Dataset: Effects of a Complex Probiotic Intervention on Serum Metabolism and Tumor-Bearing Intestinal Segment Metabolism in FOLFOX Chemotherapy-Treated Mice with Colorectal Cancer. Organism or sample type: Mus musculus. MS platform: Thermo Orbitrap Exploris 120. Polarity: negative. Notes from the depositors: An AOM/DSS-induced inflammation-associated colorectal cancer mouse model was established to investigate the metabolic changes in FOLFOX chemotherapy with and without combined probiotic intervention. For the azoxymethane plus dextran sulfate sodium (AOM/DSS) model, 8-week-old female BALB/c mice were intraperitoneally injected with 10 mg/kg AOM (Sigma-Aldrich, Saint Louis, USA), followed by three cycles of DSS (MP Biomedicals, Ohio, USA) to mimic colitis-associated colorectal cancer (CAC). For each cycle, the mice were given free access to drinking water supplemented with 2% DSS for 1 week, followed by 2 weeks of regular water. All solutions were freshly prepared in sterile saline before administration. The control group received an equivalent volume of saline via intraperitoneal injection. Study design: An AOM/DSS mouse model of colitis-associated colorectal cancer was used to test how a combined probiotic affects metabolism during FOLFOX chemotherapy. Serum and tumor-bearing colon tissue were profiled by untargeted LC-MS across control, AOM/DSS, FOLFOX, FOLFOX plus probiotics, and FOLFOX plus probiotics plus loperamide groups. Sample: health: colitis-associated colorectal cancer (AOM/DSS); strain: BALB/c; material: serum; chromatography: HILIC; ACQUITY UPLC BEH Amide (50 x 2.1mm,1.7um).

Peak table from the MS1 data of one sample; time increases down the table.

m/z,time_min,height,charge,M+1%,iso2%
819.004,1.57,1.2e5,-,-,-
924.345,1.57,1.1e5,-,-,-
1107.512,1.57,1.1e5,-,-,-
94.405,1.57,1.1e5,-,-,-
827.583,1.57,8.7e4,-,-,-
947.004,1.58,4.9e5,-,-,-
305.053,1.58,2.8e5,-,-,-
797.649,1.58,2.5e5,1,50,-
1080.011,1.58,2.3e5,2,99,-
1010.263,1.58,2.2e5,-,-,-
861.658,1.58,1.5e5,-,-,-
906.254,1.58,1.5e5,-,-,-
903.587,1.58,1.5e5,-,-,-
1053.508,1.58,1.4e5,-,-,-
729.001,1.58,1.3e5,-,-,-
1132.018,1.58,1.1e5,-,-,-
924.575,1.58,1.1e5,-,-,-
851.648,1.59,7.0e5,1,20,-
94.183,1.59,4.6e5,-,-,-
836.505,1.59,3.4e5,-,-,-
907.601,1.59,3.3e5,-,-,-
1145.266,1.59,1.7e5,-,-,-
922.577,1.59,1.5e5,-,-,-
1090.765,1.59,1.5e5,-,-,-
1187.016,1.59,1.4e5,-,-,-
837.636,1.59,1.3e5,-,-,-
1146.765,1.59,1.2e5,-,-,-
919.560,1.59,1.1e5,-,-,-
639.665,1.59,9.8e4,-,-,-
1133.512,1.59,9.7e4,-,-,-
94.070,1.59,9.1e4,-,-,-
931.258,1.60,3.2e5,-,-,-
1054.675,1.60,2.7e5,-,-,-
929.760,1.60,2.5e5,-,-,-
93.959,1.60,2.4e5,-,-,-
1077.016,1.60,2.3e5,-,-,-
94.294,1.60,2.3e5,-,-,-
943.260,1.60,2.2e5,-,-,-
891.006,1.60,2.2e5,-,-,-
1105.514,1.60,2.1e5,-,-,-
319.239,1.60,1.7e5,-,-,-
1143.767,1.60,1.7e5,-,-,-
167.033,1.60,1.7e5,-,-,-
838.251,1.60,1.5e5,-,-,-
1172.516,1.60,9.1e4,-,-,-
944.508,1.61,8.5e5,-,-,-
1031.017,1.61,1.8e5,-,-,-
1093.266,1.61,1.0e5,-,-,-
624.661,1.61,9.4e4,-,-,-
1183.521,1.61,8.4e4,-,-,-
1079.759,1.61,8.1e4,-,-,-
784.500,1.62,2.1e5,-,-,-
1160.015,1.62,1.7e5,-,-,-
903.259,1.62,1.6e5,-,-,-
832.616,1.62,8.7e4,-,-,-
739.551,1.64,1.1e6,1,42,-
1048.018,1.64,2.7e5,-,-,-
197.021,1.64,2.6e5,-,-,-
1186.017,1.64,1.6e5,-,-,-
1106.513,1.64,1.5e5,-,-,-
588.659,1.64,1.1e5,-,-,-
606.993,1.64,9.5e4,-,-,-
1171.269,1.65,2.5e5,1,86,-
1158.517,1.65,1.9e5,-,-,-
1184.520,1.65,1.5e5,-,-,-
1169.772,1.65,1.2e5,-,-,-
893.001,1.65,1.0e5,-,-,-
294.178,1.65,9.1e4,-,-,-
222.025,1.67,8.5e5,-,-,-
784.001,1.67,2.7e5,-,-,-
315.208,1.67,2.5e5,-,-,-
932.755,1.67,2.4e5,-,-,-
128.035,1.68,1.6e6,-,-,-
221.029,1.68,1.4e6,-,-,-
71.014,1.68,8.6e5,-,-,-
579.388,1.68,8.6e5,-,-,-
202.108,1.68,8.2e5,-,-,-
1054.009,1.68,6.4e5,-,-,-
70.946,1.68,5.9e5,-,-,-
81.947,1.68,5.9e5,-,-,-
117.055,1.68,5.1e5,-,-,-
137.035,1.68,5.1e5,-,-,-
159.029,1.68,3.7e5,-,-,-
149.045,1.68,3.1e5,-,-,-
317.224,1.68,2.1e5,-,-,-
817.597,1.69,1.8e6,1,54,-
110.899,1.69,1.7e6,-,-,-
259.012,1.69,1.5e6,-,-,-
220.064,1.69,1.2e6,-,-,-
273.170,1.69,1.0e6,-,-,-
303.011,1.69,1.0e6,-,-,-
655.423,1.69,9.9e5,-,-,-
186.076,1.69,7.2e5,-,-,-
137.986,1.69,7.1e5,-,-,-
165.837,1.69,6.6e5,-,-,-
96.922,1.69,6.4e5,-,-,-
209.031,1.69,6.3e5,-,-,-
163.840,1.69,6.1e5,-,-,-
831.611,1.69,5.6e5,-,-,-
164.839,1.69,4.1e5,-,-,-
162.842,1.69,3.8e5,-,-,-
372.084,1.69,3.7e5,-,-,-
815.581,1.69,3.4e5,-,-,-
443.255,1.69,3.1e5,-,-,-
112.896,1.69,2.9e5,-,-,-
309.206,1.69,2.9e5,-,-,-
146.866,1.69,2.7e5,-,-,-
116.035,1.69,2.6e5,-,-,-
105.019,1.69,2.0e5,-,-,-
380.173,1.69,1.8e5,-,-,-
883.529,1.70,1.7e6,1,47,-
215.032,1.70,1.5e6,-,-,-
228.027,1.70,1.4e6,-,-,-
779.581,1.70,1.4e6,1,50,50
228.042,1.70,1.3e6,-,-,-
789.566,1.70,1.2e6,1,75,-
136.891,1.70,9.2e5,-,-,-
119.946,1.70,9.1e5,-,-,-
287.089,1.70,8.0e5,-,-,-
85.063,1.70,7.8e5,-,-,-
839.496,1.70,7.5e5,-,-,-
874.662,1.70,7.2e5,1,61,-
191.019,1.70,6.7e5,-,-,-
842.549,1.70,6.5e5,-,-,-
227.043,1.70,6.4e5,-,-,-
777.565,1.70,6.2e5,-,-,-
296.099,1.70,6.2e5,-,-,-
74.024,1.70,6.2e5,-,-,-
122.975,1.70,5.6e5,-,-,-
905.599,1.70,5.5e5,1,60,-
217.029,1.70,5.4e5,-,-,-
332.075,1.70,5.4e5,-,-,-
807.614,1.70,5.1e5,1,59,-
157.061,1.70,4.9e5,-,-,-
921.572,1.70,4.6e5,-,-,-
165.019,1.70,4.4e5,-,-,-
231.027,1.70,4.3e5,-,-,-
923.577,1.70,4.2e5,-,-,-
840.488,1.70,3.6e5,-,-,-
794.534,1.70,3.6e5,-,-,-
947.574,1.70,3.6e5,-,-,-
289.086,1.70,3.5e5,-,-,-
200.032,1.70,3.4e5,-,-,-
163.039,1.70,3.3e5,-,-,-
211.000,1.70,2.8e5,-,-,-
125.899,1.70,2.7e5,-,-,-
713.559,1.70,2.6e5,-,-,-
119.034,1.70,2.6e5,-,-,-
806.603,1.70,2.5e5,-,-,-
614.394,1.70,2.5e5,-,-,-
226.995,1.70,2.5e5,-,-,-
847.436,1.70,2.4e5,-,-,-
371.104,1.70,2.3e5,-,-,-
142.050,1.70,2.0e5,-,-,-
145.050,1.70,1.9e5,-,-,-
365.089,1.70,1.8e5,-,-,-
187.019,1.70,1.7e5,-,-,-
187.097,1.70,1.3e5,-,-,-
82.170,1.71,1.4e6,-,-,-
823.522,1.71,1.0e6,1,49,68
112.985,1.71,9.9e5,-,-,-
298.069,1.71,9.9e5,-,-,-
311.222,1.71,7.9e5,-,-,-
617.270,1.71,6.9e5,1,32,-
841.493,1.71,5.5e5,-,-,-
778.569,1.71,5.4e5,-,-,-
715.573,1.71,5.3e5,1,48,-
869.424,1.71,5.1e5,1,46,93
884.617,1.71,4.4e5,-,-,-
226.011,1.71,3.8e5,-,-,-
809.452,1.71,3.4e5,-,-,-
283.067,1.71,3.2e5,-,-,-
121.943,1.71,3.1e5,-,-,-
815.626,1.71,3.1e5,-,-,-
226.056,1.71,3.0e5,-,-,-
229.011,1.71,3.0e5,-,-,-
739.462,1.71,2.9e5,-,-,-
849.431,1.71,2.8e5,-,-,-
887.396,1.71,2.8e5,-,-,-
853.452,1.71,2.8e5,-,-,-
271.154,1.71,2.5e5,-,-,-
329.151,1.71,2.5e5,-,-,-
593.271,1.71,2.4e5,-,-,-
198.017,1.71,2.4e5,-,-,-
398.103,1.71,2.3e5,-,-,-
201.112,1.71,2.1e5,-,-,-
167.034,1.71,1.8e5,-,-,-
88.388,1.71,1.7e5,-,-,-
276.074,1.71,1.7e5,-,-,-
145.014,1.71,1.5e5,-,-,-
467.188,1.71,1.4e5,-,-,-
762.540,1.72,1.6e6,-,-,-
285.206,1.72,1.5e6,1,17,-
163.061,1.72,1.3e6,-,-,-
116.928,1.72,1.1e6,-,-,-
373.149,1.72,1.0e6,-,-,-
822.509,1.72,7.5e5,-,-,-
279.134,1.72,6.3e5,-,-,-
82.282,1.72,6.1e5,-,-,-
869.670,1.72,5.8e5,1,45,-
84.951,1.72,5.4e5,-,-,-
369.227,1.72,4.8e5,-,-,-
81.725,1.72,4.8e5,-,-,-
855.449,1.72,3.5e5,-,-,-
817.643,1.72,3.2e5,-,-,-
488.090,1.72,2.9e5,-,-,-
85.029,1.72,2.8e5,-,-,-
781.478,1.72,2.7e5,-,-,-
440.177,1.72,2.6e5,-,-,-
294.178,1.72,2.4e5,-,-,-
859.533,1.72,2.3e5,-,-,-
221.154,1.72,2.3e5,-,-,-
154.947,1.72,2.2e5,-,-,-
229.040,1.72,2.1e5,-,-,-
325.183,1.72,2.0e5,-,-,-
115.003,1.72,2.0e5,-,-,-
803.627,1.72,1.9e5,-,-,-
858.677,1.72,1.6e5,-,-,-
871.687,1.73,1.8e6,1,50,17
838.483,1.73,6.0e5,-,-,-
861.547,1.73,5.7e5,1,47,-
843.658,1.73,3.4e5,-,-,-
240.035,1.73,3.0e5,-,-,-
82.172,1.73,2.9e5,-,-,-
593.370,1.73,2.6e5,-,-,-
335.100,1.73,2.5e5,-,-,-
819.493,1.73,2.5e5,-,-,-
485.090,1.73,2.1e5,-,-,-
783.476,1.73,2.0e5,-,-,-
261.087,1.73,1.6e5,-,-,-
415.160,1.75,1.2e6,-,-,-
775.593,1.75,1.2e6,1,42,-
843.580,1.75,9.7e5,1,52,-
819.538,1.75,9.6e5,-,-,-
594.378,1.75,6.3e5,2,61,-
805.602,1.75,4.7e5,-,-,-
835.512,1.75,4.1e5,1,52,-
179.988,1.75,3.8e5,-,-,-
605.297,1.75,3.8e5,-,-,-
80.391,1.75,2.8e5,-,-,-
901.543,1.75,2.7e5,-,-,-
87.045,1.75,2.5e5,-,-,-
237.061,1.75,2.3e5,-,-,-
82.393,1.75,1.3e5,-,-,-
180.033,1.76,1.7e6,-,-,-
236.009,1.76,7.6e5,-,-,-
878.600,1.76,7.6e5,1,71,-
685.524,1.76,6.7e5,1,41,-
216.024,1.76,6.3e5,-,-,-
75.008,1.76,5.4e5,-,-,-
99.008,1.76,4.4e5,-,-,-
577.299,1.76,3.2e5,-,-,-
821.538,1.76,3.1e5,-,-,-
221.055,1.76,2.8e5,-,-,-
820.496,1.76,2.2e5,-,-,-
133.050,1.76,2.1e5,-,-,-
251.982,1.76,1.6e5,-,-,-
137.024,1.76,1.3e5,-,-,-
182.075,1.77,1.5e6,-,-,-
84.732,1.77,1.4e6,-,-,-
721.381,1.77,1.2e6,-,-,-
188.092,1.77,1.1e6,-,-,-
189.058,1.77,1.1e6,-,-,-
219.058,1.77,1.0e6,-,-,-
745.382,1.77,6.5e5,1,42,-
73.029,1.77,5.6e5,-,-,-
139.092,1.77,4.5e5,-,-,-
859.556,1.77,3.9e5,-,-,-
208.061,1.77,3.8e5,-,-,-
84.843,1.77,3.3e5,-,-,-
303.144,1.77,3.3e5,-,-,-
192.958,1.77,3.2e5,-,-,-
520.375,1.77,2.5e5,-,-,-
629.358,1.77,2.3e5,-,-,-
151.061,1.77,2.3e5,-,-,-
187.037,1.77,2.0e5,-,-,-
211.928,1.77,1.7e5,-,-,-
499.245,1.77,1.5e5,-,-,-
117.055,1.78,1.8e6,-,-,-
176.038,1.78,1.6e6,-,-,-
181.086,1.78,1.1e6,-,-,-
750.538,1.78,1.0e6,-,-,-
701.412,1.78,7.7e5,-,-,-
184.097,1.78,6.2e5,-,-,-
162.022,1.78,4.5e5,-,-,-
673.526,1.78,3.4e5,-,-,-
84.396,1.78,3.3e5,-,-,-
236.104,1.78,3.2e5,-,-,-
429.240,1.78,3.0e5,-,-,-
803.589,1.78,2.1e5,-,-,-
818.588,1.78,1.7e5,-,-,-
629.319,1.79,1.5e6,1,31,-
596.391,1.79,9.3e5,1,35,-
572.347,1.79,7.0e5,1,28,33
636.259,1.79,6.9e5,1,30,64
129.055,1.79,5.5e5,-,-,-
652.233,1.79,4.7e5,-,-,-
975.570,1.79,4.1e5,1,70,-
116.972,1.79,3.8e5,-,-,-
552.308,1.79,3.2e5,-,-,-
130.087,1.79,3.1e5,-,-,-
83.063,1.79,3.0e5,-,-,-
641.088,1.79,2.3e5,-,-,-
662.255,1.79,2.3e5,-,-,-
473.144,1.79,2.0e5,-,-,-
218.005,1.79,1.9e5,-,-,-
114.056,1.79,1.7e5,-,-,-
87.008,1.80,1.7e6,-,-,-
616.469,1.80,1.7e6,1,43,-
1101.657,1.80,1.4e6,1,48,40
642.425,1.80,1.2e6,1,37,34
616.291,1.80,1.0e6,-,-,-
393.263,1.80,8.5e5,-,-,-
356.097,1.80,4.1e5,-,-,-
816.574,1.80,4.0e5,-,-,-
187.097,1.80,3.2e5,-,-,-
143.034,1.80,3.1e5,-,-,-
660.258,1.80,3.1e5,-,-,-
1121.627,1.80,2.9e5,-,-,-
151.039,1.80,2.6e5,-,-,-
660.303,1.80,2.5e5,-,-,-
121.029,1.80,2.5e5,-,-,-
654.229,1.80,2.4e5,-,-,-
642.333,1.80,2.1e5,-,-,-
676.234,1.80,1.9e5,-,-,-
666.469,1.81,1.6e6,1,44,-
1081.688,1.81,1.3e6,1,55,-
492.344,1.81,1.1e6,1,35,-
193.050,1.81,1.1e6,-,-,-
146.965,1.81,9.8e5,-,-,-
435.250,1.81,9.1e5,-,-,-
606.374,1.81,7.4e5,-,-,-
457.235,1.81,7.3e5,-,-,-
618.289,1.81,6.7e5,1,31,-
632.265,1.81,6.1e5,-,-,-
177.040,1.81,5.9e5,-,-,-
634.262,1.81,4.8e5,-,-,-
664.453,1.81,4.4e5,1,45,-
97.040,1.81,3.7e5,-,-,-
643.309,1.81,3.5e5,-,-,-
1125.712,1.81,3.4e5,-,-,-
542.322,1.81,3.3e5,-,-,-
119.016,1.81,3.3e5,-,-,-
614.275,1.81,3.2e5,-,-,-
1126.661,1.81,3.0e5,-,-,-
1128.672,1.81,2.9e5,-,-,-
640.410,1.81,2.9e5,-,-,-
145.014,1.81,2.8e5,-,-,-
76.970,1.81,2.6e5,-,-,-
211.108,1.81,2.6e5,-,-,-
628.409,1.81,2.4e5,-,-,-
638.401,1.81,2.4e5,-,-,-
520.245,1.81,2.1e5,-,-,-
663.278,1.81,1.9e5,-,-,-
565.361,1.81,1.7e5,-,-,-
365.232,1.82,1.4e6,1,23,-
664.378,1.82,9.4e5,1,35,-
284.266,1.82,7.7e5,-,-,-
796.368,1.82,6.1e5,-,-,-
514.305,1.82,5.8e5,1,31,34
640.335,1.82,5.2e5,-,-,-
1105.743,1.82,4.8e5,1,52,-
259.012,1.82,4.0e5,-,-,-
587.355,1.82,4.0e5,-,-,-
235.973,1.82,3.4e5,-,-,-
576.284,1.82,3.2e5,-,-,-
131.071,1.82,3.2e5,-,-,-
656.308,1.82,2.9e5,-,-,-
624.387,1.82,2.8e5,-,-,-
325.078,1.82,2.7e5,-,-,-
659.282,1.82,2.6e5,-,-,-
1084.696,1.82,2.5e5,-,-,-
865.650,1.82,2.5e5,-,-,-
304.235,1.82,1.8e5,-,-,-
162.939,1.82,1.6e5,-,-,-
1079.667,1.83,1.5e6,1,61,-
433.235,1.83,1.3e6,1,27,-
544.316,1.83,1.2e6,1,26,32
538.350,1.83,1.1e6,1,33,-
506.323,1.83,1.0e6,1,32,-
614.395,1.83,6.0e5,-,-,-
600.329,1.83,4.1e5,-,-,-
792.336,1.83,3.9e5,-,-,-
740.363,1.83,3.4e5,-,-,-
652.454,1.83,3.3e5,-,-,-
327.232,1.83,2.9e5,-,-,-
889.697,1.83,2.5e5,1,86,-
641.413,1.83,2.4e5,-,-,-
655.251,1.83,2.4e5,-,-,-
459.250,1.83,2.0e5,-,-,-
1073.624,1.84,1.7e6,1,57,104
1101.714,1.84,1.4e6,1,50,-
612.259,1.84,1.0e6,1,29,42
293.175,1.84,9.7e5,-,-,-
158.060,1.84,7.0e5,-,-,-
628.232,1.84,5.1e5,1,33,58
639.278,1.84,4.8e5,-,-,-
182.012,1.84,4.3e5,-,-,-
113.024,1.84,4.2e5,-,-,-
131.034,1.84,4.2e5,-,-,-
